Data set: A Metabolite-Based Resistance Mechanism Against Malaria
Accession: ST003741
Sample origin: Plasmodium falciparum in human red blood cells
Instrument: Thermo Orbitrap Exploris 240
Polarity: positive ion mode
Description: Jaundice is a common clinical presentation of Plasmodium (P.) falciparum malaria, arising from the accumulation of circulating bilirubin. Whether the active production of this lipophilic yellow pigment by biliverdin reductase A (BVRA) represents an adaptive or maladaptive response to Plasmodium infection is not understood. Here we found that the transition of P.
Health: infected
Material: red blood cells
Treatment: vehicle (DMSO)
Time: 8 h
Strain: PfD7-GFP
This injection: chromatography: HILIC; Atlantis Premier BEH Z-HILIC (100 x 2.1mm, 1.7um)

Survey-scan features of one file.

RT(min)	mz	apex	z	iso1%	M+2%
16.52	888.411	2.0e5	-	-	-
16.52	885.632	1.9e5	-	-	-
16.52	803.470	1.9e5	-	-	-
16.54	794.102	3.2e5	-	-	-
16.54	839.332	2.3e5	-	-	-
16.54	888.940	2.3e5	-	-	-
16.54	847.774	2.1e5	3	95	-
16.54	886.526	2.1e5	-	-	-
16.54	898.054	1.6e5	-	-	-
16.54	754.348	1.3e5	-	-	-
16.54	793.365	1.1e5	-	-	-
16.56	840.888	4.0e5	-	-	-
16.56	839.220	3.6e5	-	-	-
16.56	892.644	2.2e5	-	-	-
16.56	723.336	2.1e5	-	-	-
16.56	199.180	1.5e5	-	-	-
16.57	799.839	3.1e5	-	-	-
16.57	845.718	2.2e5	-	-	-
16.57	837.834	2.2e5	-	-	-
16.57	888.879	1.6e5	-	-	-
16.59	893.819	2.0e5	-	-	-
16.59	839.386	1.7e5	2	95	-
16.59	807.524	1.3e5	-	-	-
16.60	890.116	3.6e5	-	-	-
16.60	803.311	2.5e5	-	-	-
16.60	889.116	1.9e5	-	-	-
16.60	794.208	1.9e5	-	-	-
16.62	757.052	5.4e5	-	-	-
16.62	847.830	2.5e5	-	-	-
16.63	842.998	4.6e5	-	-	-
16.63	889.056	3.4e5	1	52	-
16.63	839.275	3.1e5	-	-	-
16.63	796.527	2.6e5	-	-	-
16.63	843.166	2.6e5	-	-	-
16.63	795.367	2.5e5	-	-	-
16.63	849.384	2.3e5	-	-	-
16.63	887.351	2.0e5	-	-	-
16.63	284.171	1.9e5	-	-	-
16.63	795.946	1.8e5	-	-	-
16.63	756.750	1.6e5	-	-	-
16.63	887.882	1.3e5	-	-	-
16.65	797.895	5.0e5	-	-	-
16.65	759.302	4.6e5	-	-	-
16.65	798.579	4.2e5	-	-	-
16.65	800.473	3.1e5	-	-	-
16.65	801.630	3.0e5	-	-	-
16.65	795.473	2.8e5	-	-	-
16.65	760.697	2.6e5	-	-	-
16.65	801.735	2.6e5	-	-	-
16.65	795.103	2.5e5	-	-	-
16.65	848.053	2.1e5	-	-	-
16.65	805.635	2.0e5	-	-	-
16.65	760.351	1.9e5	-	-	-
16.66	843.054	3.5e5	-	-	-
16.66	838.332	2.9e5	-	-	-
16.66	847.274	2.8e5	2	103	-
16.66	893.762	2.8e5	-	-	-
16.66	756.550	2.0e5	-	-	-
16.68	844.054	5.4e5	1	77	-
16.68	894.643	4.9e5	-	-	-
16.68	798.631	4.4e5	-	-	-
16.68	894.467	4.3e5	-	-	-
16.68	799.684	4.2e5	-	-	-
16.68	894.702	4.2e5	1	51	-
16.68	838.442	4.2e5	-	-	-
16.68	758.250	4.0e5	-	-	-
16.68	882.521	4.0e5	-	-	-
16.68	795.892	3.8e5	-	-	-
16.68	801.103	3.5e5	-	-	-
16.68	844.108	3.4e5	-	-	-
16.68	760.449	3.4e5	-	-	-
16.68	802.890	3.4e5	-	-	-
16.68	758.200	3.3e5	-	-	-
16.68	847.495	3.2e5	-	-	-
16.68	846.164	2.9e5	-	-	-
16.68	839.832	2.8e5	3	135	-
16.68	851.667	2.7e5	-	-	-
16.68	802.416	2.6e5	-	-	-
16.68	813.108	2.2e5	-	-	-
16.68	723.431	2.1e5	-	-	-
16.68	757.800	1.7e5	-	-	-
16.69	844.942	5.8e5	2	72	-
16.69	758.350	5.4e5	-	-	-
16.69	758.550	5.3e5	-	-	-
16.69	893.410	4.7e5	1	59	-
16.69	794.736	3.7e5	-	-	-
16.69	845.885	3.5e5	3	143	-
16.69	794.684	3.4e5	-	-	-
16.69	846.386	3.3e5	-	-	-
16.69	895.996	2.8e5	-	-	-
16.69	848.942	2.4e5	-	-	-
16.69	898.700	2.2e5	-	-	-
16.69	722.334	2.1e5	-	-	-
16.71	241.999	6.0e5	-	-	-
16.71	223.989	6.0e5	-	-	-
16.71	893.527	6.0e5	1	53	28
16.71	800.683	5.5e5	-	-	-
16.71	800.631	5.4e5	-	-	-
16.71	891.763	5.3e5	-	-	-
16.71	758.500	5.2e5	-	-	-
16.71	893.587	4.9e5	1	73	-
16.71	842.166	4.7e5	-	-	-
16.71	800.579	3.6e5	1	58	-
16.71	846.274	3.6e5	-	-	-
16.71	894.879	3.6e5	-	-	-
16.71	801.893	3.5e5	-	-	-
16.71	892.529	3.4e5	-	-	-
16.71	891.586	3.0e5	1	87	-
16.71	850.053	3.0e5	-	-	-
16.71	898.584	3.0e5	-	-	-
16.71	800.737	2.9e5	-	-	-
16.71	760.748	2.9e5	-	-	-
16.71	192.062	2.9e5	-	-	-
16.71	423.955	2.9e5	-	-	-
16.71	760.500	2.8e5	-	-	-
16.71	849.053	2.8e5	-	-	-
16.71	851.440	2.7e5	-	-	-
16.71	848.830	2.7e5	1	59	-
16.71	896.055	2.6e5	-	-	-
16.71	845.332	2.5e5	-	-	-
16.71	798.947	2.3e5	-	-	-
16.71	896.173	2.2e5	-	-	-
16.71	146.030	2.0e5	-	-	-
16.71	309.974	1.8e5	-	-	-
16.71	897.230	1.5e5	-	-	-
16.72	800.420	4.8e5	-	-	-
16.72	838.664	4.3e5	-	-	-
16.72	894.351	4.3e5	-	-	-
16.72	846.442	3.4e5	-	-	-
16.72	94.045	3.0e5	-	-	-
16.72	885.686	2.9e5	-	-	-
16.72	896.112	2.7e5	-	-	-
16.72	848.662	2.7e5	-	-	-
16.72	844.274	2.4e5	-	-	-
16.72	801.260	2.4e5	-	-	-
16.72	801.945	2.3e5	-	-	-
16.72	895.054	2.2e5	-	-	-
16.72	123.040	2.0e5	-	-	-
16.72	896.701	2.0e5	-	-	-
16.72	847.885	2.0e5	-	-	-
16.72	896.288	2.0e5	1	89	-
16.74	758.150	5.9e5	-	-	-
16.74	844.997	5.4e5	-	-	-
16.74	797.841	4.9e5	-	-	-
16.74	840.665	4.8e5	-	-	-
16.74	850.333	4.5e5	1	85	-
16.74	337.969	4.3e5	-	-	-
16.74	800.840	4.3e5	-	-	-
16.74	842.944	4.1e5	-	-	-
16.74	893.644	3.7e5	-	-	-
16.74	848.775	3.4e5	-	-	-
16.74	805.420	3.1e5	-	-	-
16.74	849.940	2.7e5	-	-	-
16.74	798.737	2.6e5	-	-	-
16.74	802.944	2.6e5	-	-	-
16.74	893.819	2.4e5	-	-	-
16.74	850.111	2.3e5	-	-	-
16.74	846.496	2.0e5	2	166	-
16.74	837.494	1.7e5	-	-	-
16.74	897.348	1.5e5	-	-	-
16.75	893.468	5.8e5	-	-	-
16.75	799.579	5.5e5	-	-	-
16.75	838.110	4.6e5	2	79	-
16.75	799.631	4.4e5	-	-	-
16.75	756.499	4.2e5	2	101	-
16.75	846.331	4.0e5	-	-	-
16.75	845.164	3.5e5	-	-	-
16.75	799.737	3.5e5	-	-	-
16.75	888.114	3.3e5	-	-	-
16.75	796.631	3.3e5	-	-	-
16.75	850.165	3.3e5	3	132	-
16.75	847.996	2.8e5	1	70	-
16.75	839.441	2.7e5	-	-	-
16.75	760.550	2.6e5	-	-	-
16.75	795.997	2.3e5	-	-	-
16.75	848.605	2.0e5	-	-	-
16.75	73.532	1.5e5	-	-	-
16.75	291.976	1.4e5	-	-	-
16.77	842.000	4.9e5	3	214	-
16.77	843.000	4.8e5	-	-	-
16.77	894.762	4.1e5	-	-	-
16.77	892.469	3.6e5	-	-	-
16.77	890.293	3.6e5	-	-	-
16.77	800.786	3.4e5	1	78	-
16.77	837.053	3.0e5	-	-	-
16.77	845.275	3.0e5	-	-	-
16.77	848.218	2.4e5	-	-	-
16.79	758.300	5.8e5	-	-	-
16.79	844.775	4.2e5	3	118	-
16.79	759.701	4.0e5	1	37	-
16.79	844.164	3.4e5	-	-	-
16.79	758.651	3.1e5	-	-	-
16.79	796.685	2.5e5	-	-	-
16.79	850.447	2.4e5	-	-	-
16.79	840.832	2.4e5	-	-	-
16.79	806.577	2.3e5	-	-	-
16.79	890.113	2.2e5	-	-	-
16.79	890.233	2.1e5	-	-	-
16.79	722.286	2.0e5	-	-	-
16.79	801.680	1.7e5	-	-	-
16.79	795.684	1.5e5	-	-	-
16.80	891.353	3.5e5	-	-	-
16.80	795.631	3.2e5	-	-	-
16.80	277.158	2.9e5	-	-	-
16.80	838.275	2.6e5	-	-	-
16.80	896.467	2.0e5	-	-	-
16.80	890.175	1.7e5	-	-	-
16.82	756.599	3.1e5	-	-	-
16.82	805.740	2.5e5	-	-	-
16.82	801.841	1.8e5	-	-	-
16.82	887.587	1.3e5	-	-	-
16.82	885.351	1.3e5	-	-	-
16.83	723.383	2.8e5	-	-	-
16.83	793.262	2.4e5	-	-	-
16.83	839.109	2.2e5	-	-	-
16.85	722.477	2.9e5	-	-	-
16.85	857.669	2.7e5	-	-	-
16.85	838.665	2.6e5	-	-	-
16.85	839.499	2.5e5	-	-	-
16.85	891.647	2.4e5	-	-	-
16.85	888.702	1.8e5	-	-	-
16.86	843.111	4.1e5	-	-	-
16.86	889.999	3.5e5	-	-	-
16.86	800.155	3.3e5	-	-	-
16.86	850.614	2.9e5	-	-	-
16.86	798.685	2.6e5	-	-	-
16.86	846.885	2.6e5	-	-	-
16.86	892.760	2.3e5	-	-	-
16.86	846.830	2.0e5	-	-	-
16.88	893.995	4.7e5	-	-	-
16.88	798.000	3.8e5	-	-	-
16.88	837.998	3.5e5	-	-	-
16.88	888.351	2.7e5	-	-	-
16.88	721.526	2.6e5	-	-	-
16.88	839.332	2.5e5	-	-	-
16.88	794.262	1.8e5	-	-	-
16.88	886.349	1.4e5	-	-	-
16.88	849.940	1.3e5	-	-	-
16.89	841.834	4.9e5	-	-	-
16.89	844.496	4.1e5	1	35	-
16.89	894.230	3.4e5	1	35	-
16.89	802.312	2.6e5	-	-	-
16.89	846.663	2.4e5	2	87	-
16.89	795.526	2.4e5	-	-	-
16.89	800.051	2.2e5	-	-	-
16.89	894.172	2.0e5	-	-	-
16.89	802.523	1.8e5	-	-	-
16.89	886.292	1.7e5	-	-	-
16.89	100.112	1.1e5	-	-	-
16.91	759.552	6.0e5	-	-	-
16.91	758.300	3.1e5	-	-	-
16.91	757.653	3.1e5	-	-	-
16.91	839.777	2.7e5	-	-	-
16.91	805.794	2.6e5	-	-	-
16.91	799.891	2.5e5	-	-	-
16.91	837.887	2.5e5	-	-	-
16.91	760.248	2.3e5	-	-	-
16.91	889.292	2.1e5	-	-	-
16.91	887.468	2.1e5	-	-	-
16.91	857.770	1.7e5	-	-	-
16.91	805.898	1.2e5	-	-	-
16.92	760.449	3.3e5	-	-	-
16.92	838.333	3.1e5	-	-	-
16.92	840.776	2.3e5	-	-	-
16.92	896.291	2.1e5	-	-	-
16.92	794.210	2.1e5	-	-	-
16.92	758.051	1.8e5	-	-	-
16.92	802.420	1.8e5	-	-	-
16.92	837.221	1.7e5	-	-	-
16.92	887.527	1.5e5	-	-	-
16.94	721.240	5.6e5	-	-	-
16.94	799.945	2.8e5	-	-	-
16.94	843.276	2.8e5	-	-	-
16.94	850.171	2.6e5	-	-	-
16.94	888.410	2.3e5	-	-	-
16.94	838.497	2.2e5	-	-	-
16.94	837.165	2.0e5	-	-	-
16.94	888.468	1.9e5	-	-	-
16.94	184.073	1.8e5	-	-	-
16.94	858.505	1.2e5	-	-	-
16.95	797.528	4.6e5	-	-	-
16.95	797.843	3.8e5	-	-	-
16.95	837.276	3.0e5	-	-	-
16.95	755.149	2.0e5	-	-	-
16.95	795.421	1.9e5	-	-	-
16.95	887.880	1.9e5	-	-	-
16.95	760.349	1.8e5	-	-	-
16.95	887.407	1.7e5	-	-	-
16.95	801.364	1.7e5	-	-	-
16.95	801.630	1.1e5	-	-	-
16.97	846.719	2.8e5	-	-	-
16.97	799.998	2.6e5	-	-	-
16.97	798.999	2.5e5	-	-	-
16.97	893.878	2.4e5	-	-	-
16.97	765.504	1.7e5	-	-	-
16.97	754.999	1.6e5	-	-	-
16.97	846.551	1.5e5	2	103	-
16.97	887.642	1.4e5	-	-	-
16.98	757.702	2.6e5	-	-	-
16.98	756.952	2.6e5	-	-	-
16.98	756.551	2.5e5	-	-	-
16.98	813.162	2.1e5	-	-	-
16.98	801.681	2.0e5	-	-	-
16.98	88.556	1.8e5	-	-	-
16.98	886.231	1.6e5	-	-	-
16.98	98.968	1.0e5	-	-	-
17.00	799.053	5.0e5	-	-	-
17.00	857.469	4.2e5	-	-	-
17.00	838.220	3.0e5	-	-	-
17.00	760.148	2.9e5	-	-	-
17.00	723.145	2.6e5	-	-	-
17.00	714.559	2.2e5	-	-	-
17.00	723.336	1.7e5	-	-	-
17.00	837.830	1.6e5	-	-	-
17.00	886.411	1.5e5	-	-	-
17.00	795.946	1.5e5	-	-	-
17.00	858.170	1.3e5	-	-	-
17.02	721.144	4.8e5	-	-	-
17.02	844.274	3.8e5	1	38	-
17.02	836.332	3.6e5	-	-	-
17.02	841.944	3.4e5	-	-	-
17.02	797.790	2.9e5	-	-	-
17.02	795.999	2.8e5	-	-	-
17.02	894.644	2.8e5	-	-	-
17.02	885.743	2.2e5	-	-	-
17.02	882.465	2.1e5	-	-	-
17.02	838.554	2.0e5	-	-	-
17.02	795.894	1.7e5	-	-	-
17.02	802.101	1.7e5	-	-	-
17.02	765.455	1.6e5	-	-	-
17.03	839.054	3.8e5	-	-	-
17.03	896.759	2.2e5	-	-	-
17.03	887.232	2.0e5	-	-	-
17.03	760.298	1.7e5	-	-	-
17.03	847.941	1.7e5	-	-	-
17.05	796.738	4.9e5	1	60	-
17.05	721.097	3.7e5	-	-	-
17.05	799.685	3.4e5	-	-	-
17.05	800.418	3.3e5	-	-	-
17.05	837.942	3.2e5	-	-	-
17.05	844.218	3.0e5	3	122	-
17.05	794.630	3.0e5	-	-	-
17.05	794.525	2.9e5	-	-	-
17.05	839.166	2.8e5	-	-	-
17.05	793.946	2.7e5	-	-	-
17.05	797.685	2.4e5	-	-	-
17.05	890.292	2.0e5	-	-	-
17.05	688.457	1.6e5	-	-	-
17.05	131.118	1.2e5	-	-	-
17.05	849.774	9.1e4	-	-	-
17.06	842.110	4.5e5	-	-	-
17.06	840.889	4.4e5	-	-	-
17.06	846.832	3.6e5	-	-	-
17.06	802.471	3.3e5	-	-	-
17.06	805.688	3.0e5	-	-	-
17.06	885.688	2.9e5	-	-	-
17.06	794.156	2.7e5	1	64	-
17.06	837.498	2.3e5	-	-	-
17.06	891.647	2.3e5	-	-	-
17.06	779.427	2.3e5	-	-	-
17.06	794.367	2.2e5	-	-	-
17.06	688.502	1.9e5	-	-	-
17.06	848.163	1.9e5	-	-	-
17.06	793.893	1.8e5	-	-	-
17.06	779.883	1.7e5	-	-	-
17.06	88.574	1.6e5	-	-	-
17.08	850.281	3.9e5	-	-	-
17.08	779.700	3.1e5	-	-	-
17.08	885.631	2.9e5	-	-	-
17.08	795.000	2.9e5	-	-	-
17.08	794.103	2.8e5	1	61	-
17.08	896.408	2.3e5	-	-	-
17.08	848.385	2.2e5	-	-	-
17.08	843.220	2.1e5	-	-	-
17.08	88.568	1.8e5	-	-	-
17.08	759.800	1.7e5	-	-	-
17.08	88.580	1.6e5	-	-	-
17.08	151.096	1.1e5	-	-	-
17.09	759.602	4.7e5	-	-	-
17.09	888.234	4.0e5	-	-	-
17.09	887.291	3.9e5	1	77	-
17.09	846.775	3.8e5	-	-	-
17.09	796.580	3.1e5	-	-	-
17.09	723.479	3.1e5	-	-	-
17.09	839.443	2.9e5	-	-	-
17.09	171.149	2.8e5	-	-	-
17.09	838.442	2.4e5	-	-	-
17.09	893.587	2.4e5	1	72	-
17.09	93.470	2.2e5	-	-	-
17.09	845.164	2.2e5	-	-	-
17.09	892.703	2.0e5	-	-	-
17.09	805.792	1.9e5	-	-	-
17.09	794.315	1.9e5	-	-	-
17.09	885.466	1.8e5	-	-	-
17.09	847.496	1.7e5	-	-	-
17.09	882.239	1.6e5	-	-	-
17.09	795.261	1.4e5	-	-	-
17.09	225.126	1.4e5	-	-	-
17.11	797.632	3.6e5	1	73	-
17.11	893.819	2.5e5	-	-	-
